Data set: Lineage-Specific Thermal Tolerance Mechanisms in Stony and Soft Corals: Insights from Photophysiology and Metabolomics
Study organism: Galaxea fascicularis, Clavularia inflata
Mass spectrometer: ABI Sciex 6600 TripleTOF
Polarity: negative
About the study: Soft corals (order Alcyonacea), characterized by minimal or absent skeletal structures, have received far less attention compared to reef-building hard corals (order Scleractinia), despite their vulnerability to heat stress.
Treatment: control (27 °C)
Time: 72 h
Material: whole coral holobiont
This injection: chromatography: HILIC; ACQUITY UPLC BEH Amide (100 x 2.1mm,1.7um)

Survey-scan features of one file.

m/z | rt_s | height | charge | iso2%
267.020 | 86 | 1.6e6 | - | -
289.076 | 86 | 1.4e6 | - | -
813.549 | 86 | 9.3e5 | - | -
991.515 | 86 | 7.3e5 | - | -
202.036 | 86 | 9.5e6 | - | -
353.030 | 86 | 2.0e6 | - | -
567.159 | 86 | 1.8e6 | - | -
85.029 | 86 | 1.7e6 | - | -
320.062 | 86 | 1.2e6 | - | -
287.165 | 86 | 1.1e6 | - | -
1070.561 | 86 | 9.0e5 | - | -
393.072 | 87 | 1.2e7 | 1 | -
184.025 | 87 | 6.1e6 | - | -
158.046 | 87 | 4.0e6 | - | -
111.009 | 87 | 3.6e6 | - | -
504.347 | 87 | 2.5e6 | - | -
308.973 | 87 | 2.1e6 | - | -
310.971 | 87 | 2.0e6 | - | -
1045.538 | 87 | 2.0e6 | - | -
112.004 | 87 | 1.8e6 | - | -
761.412 | 87 | 1.4e6 | 1 | -
165.031 | 87 | 1.3e6 | - | -
206.046 | 87 | 9.3e5 | - | -
786.530 | 87 | 8.8e5 | - | -
145.052 | 87 | 8.5e5 | - | -
531.357 | 88 | 1.4e7 | 1 | 6
912.634 | 88 | 8.1e6 | 1 | 21
868.579 | 88 | 8.0e6 | 1 | 24
265.023 | 88 | 5.9e6 | - | -
1073.568 | 88 | 5.4e6 | 1 | 21
568.280 | 88 | 4.3e6 | 1 | -
1047.552 | 88 | 3.4e6 | 1 | -
328.079 | 88 | 3.3e6 | - | -
197.057 | 88 | 1.9e6 | - | -
378.265 | 88 | 9.9e5 | - | -
167.046 | 88 | 9.3e5 | - | -
863.492 | 88 | 7.3e5 | - | -
80.014 | 88 | 6.9e5 | - | -
129.019 | 88 | 9.7e6 | 1 | -
747.396 | 88 | 1.1e6 | - | -
787.461 | 88 | 1.1e6 | - | -
669.434 | 88 | 8.7e5 | - | -
313.181 | 88 | 6.8e5 | - | -
854.564 | 89 | 4.7e6 | 1 | -
375.291 | 89 | 1.6e6 | - | -
681.350 | 89 | 1.6e6 | - | -
748.536 | 89 | 1.1e6 | - | -
958.632 | 89 | 9.7e5 | - | -
951.572 | 89 | 9.7e5 | - | -
241.083 | 89 | 8.1e5 | - | -
420.141 | 89 | 7.4e5 | - | -
304.068 | 90 | 1.3e7 | 1 | -
393.301 | 90 | 4.5e6 | 1 | -
490.331 | 90 | 3.4e6 | 1 | -
866.563 | 90 | 1.5e6 | - | -
404.120 | 90 | 1.4e6 | - | -
176.010 | 90 | 9.6e5 | - | -
187.026 | 90 | 9.3e5 | - | -
411.311 | 90 | 8.5e5 | - | -
884.604 | 90 | 8.0e5 | - | -
209.021 | 90 | 7.6e5 | - | -
517.342 | 90 | 1.1e7 | 1 | -
733.380 | 90 | 8.7e6 | 1 | 11
736.538 | 90 | 5.9e6 | 1 | 22
153.031 | 90 | 3.5e6 | - | -
211.098 | 90 | 1.6e6 | - | -
278.078 | 90 | 1.5e6 | - | -
399.105 | 90 | 1.2e6 | - | -
277.057 | 90 | 1.2e6 | - | -
508.133 | 90 | 1.2e6 | - | -
159.039 | 90 | 6.7e5 | - | -
772.514 | 90 | 6.3e5 | - | -
200.057 | 91 | 6.0e6 | - | -
421.273 | 91 | 4.1e6 | 1 | -
197.082 | 91 | 4.1e6 | - | -
629.195 | 91 | 2.2e6 | - | -
603.251 | 91 | 1.9e6 | 1 | -
447.135 | 91 | 1.1e6 | - | -
491.142 | 91 | 9.9e5 | - | -
678.499 | 91 | 7.7e5 | - | -
349.202 | 92 | 5.0e6 | 1 | -
151.040 | 92 | 3.1e6 | - | -
327.233 | 92 | 1.6e6 | - | -
211.134 | 92 | 9.0e5 | - | -
125.097 | 92 | 8.4e5 | - | -
722.522 | 92 | 7.7e5 | - | -
222.018 | 92 | 7.2e5 | - | -
172.026 | 92 | 6.2e5 | - | -
233.057 | 92 | 6.2e5 | - | -
169.087 | 92 | 2.9e6 | - | -
566.347 | 92 | 1.5e6 | - | -
180.016 | 92 | 1.0e6 | - | -
179.035 | 92 | 9.1e5 | - | -
839.495 | 92 | 7.6e5 | - | -
139.015 | 92 | 7.4e5 | - | -
249.036 | 93 | 4.2e6 | - | -
319.067 | 93 | 3.9e6 | - | -
285.073 | 93 | 3.7e6 | - | -
451.320 | 93 | 1.7e6 | - | -
250.072 | 93 | 1.6e6 | - | -
